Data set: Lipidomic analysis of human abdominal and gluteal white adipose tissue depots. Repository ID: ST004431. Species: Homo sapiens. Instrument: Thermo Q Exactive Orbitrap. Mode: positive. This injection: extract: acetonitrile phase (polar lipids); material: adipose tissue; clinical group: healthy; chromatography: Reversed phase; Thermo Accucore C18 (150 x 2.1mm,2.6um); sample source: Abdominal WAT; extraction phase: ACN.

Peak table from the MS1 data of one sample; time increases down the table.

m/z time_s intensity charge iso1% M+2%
453.3262 86 1.2e5 - - -
498.3988 86 8.8e4 - - -
278.2484 86 8.4e4 - - -
350.3065 86 4.6e4 - - -
309.2425 89 8.9e4 - - -
352.3215 89 6.5e4 - - -
315.1362 91 6.0e5 - - -
343.1547 91 5.7e5 - - -
336.2536 91 9.2e4 - - -
368.8227 91 7.0e4 - - -
350.2694 91 6.7e4 - - -
412.3425 91 3.6e4 - - -
437.3749 94 2.3e5 - - -
459.3568 94 1.4e5 1 35 -
351.2533 94 1.4e5 - - -
339.2168 94 1.1e5 - - -
286.2745 94 7.8e4 - - -
290.2845 94 7.8e4 - - -
337.2013 94 7.0e4 - - -
344.3164 94 5.9e4 - - -
270.2796 94 5.9e4 - - -
311.1848 94 5.6e4 - - -
327.2168 94 3.8e4 - - -
384.2751 94 3.8e4 - - -
293.1752 97 3.9e5 - - -
312.2539 97 1.8e5 - - -
384.3479 97 1.5e5 - - -
319.2253 97 1.2e5 - - -
287.2002 97 7.3e4 - - -
289.1790 97 5.0e4 - - -
420.8247 97 4.7e4 - - -
554.8544 97 3.3e4 - - -
265.2168 99 2.6e5 - - -
676.2358 99 2.0e5 1 38 -
353.2692 99 1.5e5 - - -
294.2431 99 1.2e5 - - -
350.8930 99 1.1e5 - - -
614.1829 99 1.1e5 - - -
520.3335 99 5.7e4 - - -
261.2218 99 5.5e4 - - -
499.0795 99 5.3e4 - - -
415.1067 99 5.1e4 - - -
374.2904 99 5.0e4 - - -
509.8759 99 3.8e4 - - -
302.3059 102 5.4e5 - - -
477.0972 102 8.4e4 - - -
425.1355 102 7.8e4 - - -
648.3868 102 7.8e4 - - -
358.1516 102 6.9e4 - - -
653.3421 102 6.4e4 - - -
498.8426 102 5.5e4 - - -
442.1256 102 5.3e4 - - -
493.1234 102 4.0e4 - - -
254.1392 102 3.7e4 - - -
269.2480 105 3.1e5 - - -
311.2584 105 1.5e5 - - -
704.5166 105 1.1e5 - - -
660.4907 105 1.0e5 - - -
277.2379 105 8.8e4 - - -
298.2746 105 8.6e4 - - -
291.2315 105 6.7e4 - - -
323.2583 105 5.9e4 - - -
597.3966 105 4.2e4 - - -
404.3016 105 4.1e4 - - -
616.4641 107 1.2e5 - - -
315.2537 107 3.0e4 - - -
280.2640 110 2.8e5 - - -
320.2565 110 2.5e5 - - -
572.4377 110 1.3e5 - - -
319.2846 110 1.1e5 - - -
418.8807 110 1.0e5 - - -
263.2374 110 6.7e4 - - -
385.8126 110 4.2e4 - - -
468.3905 113 5.8e5 1 23 -
296.2590 113 5.4e5 - - -
312.2304 113 5.1e5 - - -
372.3115 113 4.5e5 - - -
308.2800 113 4.0e5 - - -
512.4169 113 3.9e5 1 33 -
548.3474 113 3.4e5 - - -
504.3212 113 2.9e5 - - -
592.3736 113 2.7e5 - - -
415.3901 113 2.7e5 - - -
336.3113 113 2.7e5 - - -
318.2412 113 2.6e5 - - -
460.2946 113 2.5e5 - - -
453.3466 113 1.8e5 - - -
314.3421 113 1.6e5 - - -
528.4114 113 1.4e5 - - -
341.3168 113 1.3e5 - - -
491.3751 113 1.0e5 - - -
346.8806 113 7.5e4 - - -
379.8566 113 7.0e4 - - -
425.3672 113 6.9e4 - - -
375.2507 113 5.0e4 - - -
518.3249 113 4.5e4 - - -
335.2573 113 4.4e4 - - -
378.8400 113 3.4e4 - - -
371.3273 115 3.6e5 - - -
255.2324 115 2.5e5 1 15 -
318.3008 115 2.4e5 - - -
281.1734 115 2.3e5 - - -
362.8663 115 1.7e5 - - -
484.3854 115 1.4e5 - - -
374.3273 115 7.0e4 - - -
369.3008 115 6.5e4 - - -
328.2570 115 3.9e4 - - -
279.0939 115 3.4e4 - - -
488.8130 115 2.9e4 - - -
273.1854 118 3.6e5 - - -
370.2956 118 1.9e5 - - -
440.3594 118 1.4e5 - - -
444.3328 118 9.6e4 - - -
333.2407 118 7.3e4 - - -
532.3857 118 4.8e4 - - -
398.3274 121 3.5e5 1 27 -
277.2168 123 2.3e5 - - -
396.3329 123 1.6e5 - - -
352.3065 123 1.5e5 - - -
335.2798 123 1.1e5 - - -
520.3964 123 8.3e4 - - -
366.3010 123 7.6e4 - - -
372.1669 123 5.1e4 - - -
267.1600 123 3.9e4 - - -
369.1258 126 3.2e5 1 27 -
414.1838 126 2.4e5 - - -
468.3096 126 1.5e5 - - -
370.3324 126 1.3e5 - - -
316.3216 126 1.1e5 - - -
392.3141 126 6.9e4 - - -
337.2742 126 5.7e4 - - -
674.5060 126 5.5e4 - - -
396.3682 126 3.2e4 - - -
305.2693 129 4.2e5 1 16 -
322.2958 129 2.4e5 - - -
766.5332 129 9.3e4 - - -
630.4799 129 7.4e4 - - -
491.1129 129 7.1e4 - - -
582.4034 129 4.3e4 - - -
527.3680 129 4.1e4 - - -
722.5066 131 3.3e5 1 40 -
396.2753 131 1.3e5 - - -
586.4529 131 8.3e4 - - -
367.2103 131 6.3e4 - - -
513.0955 131 5.2e4 - - -
861.5993 131 3.6e4 - - -
904.6216 131 3.4e4 - - -
783.4067 134 4.0e5 1 45 -
494.3254 134 3.2e5 1 27 -
806.4811 134 1.6e5 - - -
542.4273 134 8.9e4 - - -
339.2535 134 7.0e4 - - -
334.2508 134 4.8e4 - - -
493.1237 134 3.9e4 - - -
395.7904 134 3.1e4 - - -
636.3857 137 1.5e5 - - -
498.4013 137 9.6e4 - - -
292.2851 137 8.4e4 - - -
549.4163 137 8.2e4 - - -
261.2429 137 5.3e4 - - -
602.9312 137 4.7e4 - - -
624.9453 137 3.7e4 - - -
349.2955 137 3.5e4 - - -
441.1895 139 2.3e5 - - -
852.5700 139 2.2e5 - - -
441.3316 139 1.5e5 2 52 -
529.3837 139 1.3e5 - - -
454.3751 139 1.0e5 - - -
363.2509 139 1.0e5 - - -
430.8542 139 7.8e4 - - -
864.6269 139 7.4e4 - - -
320.2567 139 5.3e4 - - -
762.4549 142 4.8e5 1 48 -
808.5431 142 3.5e5 - - -
767.4114 142 3.4e5 1 49 -
790.4862 142 1.7e5 1 50 -
419.3172 142 1.5e5 2 37 -
507.3702 142 1.4e5 - - -
820.6008 142 1.3e5 - - -
386.3271 142 1.2e5 - - -
259.1694 142 4.4e4 - - -
314.3058 142 4.0e4 - - -
764.5167 145 4.0e5 - - -
258.2433 145 3.7e5 - - -
776.5743 145 3.0e5 1 44 -
372.3481 145 1.4e5 - - -
410.3485 145 1.1e5 - - -
325.2741 145 1.0e5 - - -
732.5484 148 5.2e5 1 43 -
287.2222 148 2.0e5 - - -
463.3437 148 1.5e5 - - -
624.4420 148 4.8e4 - - -
400.3430 148 4.6e4 - - -
358.1511 148 3.9e4 - - -
281.2957 150 5.6e5 - - -
720.4907 150 3.4e5 - - -
282.2797 150 3.0e5 - - -
548.3347 150 1.6e5 - - -
776.4694 150 8.0e4 - - -
542.3230 150 7.7e4 - - -
